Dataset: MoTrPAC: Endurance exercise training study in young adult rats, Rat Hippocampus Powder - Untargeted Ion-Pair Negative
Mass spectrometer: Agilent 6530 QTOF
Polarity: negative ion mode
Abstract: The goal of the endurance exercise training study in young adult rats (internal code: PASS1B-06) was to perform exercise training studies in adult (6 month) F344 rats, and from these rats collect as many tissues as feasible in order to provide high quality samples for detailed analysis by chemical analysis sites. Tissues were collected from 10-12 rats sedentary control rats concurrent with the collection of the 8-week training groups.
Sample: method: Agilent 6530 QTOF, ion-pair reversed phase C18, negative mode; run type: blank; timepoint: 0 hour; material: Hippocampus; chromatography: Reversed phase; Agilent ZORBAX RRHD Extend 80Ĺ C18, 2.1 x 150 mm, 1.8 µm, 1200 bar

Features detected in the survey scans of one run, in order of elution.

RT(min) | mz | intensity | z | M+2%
0.39 | 557.971 | 8.3e2 | - | -
0.39 | 838.945 | 7.5e2 | - | -
0.39 | 854.897 | 7.2e2 | - | -
0.39 | 648.922 | 7.0e2 | - | -
0.40 | 652.901 | 9.5e2 | - | -
0.40 | 528.913 | 8.4e2 | - | -
0.42 | 634.881 | 1.1e3 | - | -
0.42 | 492.944 | 1.0e3 | - | -
0.42 | 394.960 | 8.2e2 | - | -
0.42 | 548.888 | 8.0e2 | - | -
0.42 | 706.881 | 7.6e2 | - | -
0.42 | 668.857 | 6.5e2 | - | -
0.44 | 638.970 | 1.3e3 | - | -
0.44 | 654.942 | 9.7e2 | - | -
0.44 | 650.918 | 9.2e2 | - | -
0.44 | 624.872 | 7.4e2 | - | -
0.45 | 520.973 | 1.1e3 | - | -
0.45 | 612.900 | 1.0e3 | - | -
0.45 | 452.914 | 9.0e2 | - | -
0.47 | 618.921 | 1.3e3 | - | -
0.47 | 594.933 | 9.2e2 | - | -
0.47 | 533.030 | 7.0e2 | - | -
0.49 | 628.867 | 8.6e2 | - | -
0.49 | 632.946 | 7.8e2 | - | -
0.49 | 436.947 | 6.8e2 | - | -
0.50 | 616.928 | 1.6e3 | - | -
0.50 | 572.941 | 1.4e3 | - | -
0.50 | 438.967 | 9.2e2 | - | -
0.50 | 550.952 | 8.1e2 | - | -
0.52 | 610.904 | 1.5e3 | - | -
0.52 | 638.961 | 1.1e3 | - | -
0.52 | 700.931 | 8.2e2 | - | -
0.52 | 464.985 | 7.2e2 | - | -
0.54 | 574.955 | 1.9e3 | - | -
0.54 | 374.992 | 1.6e3 | - | -
0.54 | 476.963 | 1.2e3 | - | -
0.54 | 708.890 | 9.9e2 | - | -
0.55 | 660.935 | 1.0e3 | - | -
0.57 | 600.945 | 9.5e2 | - | -
0.57 | 704.977 | 7.6e2 | - | -
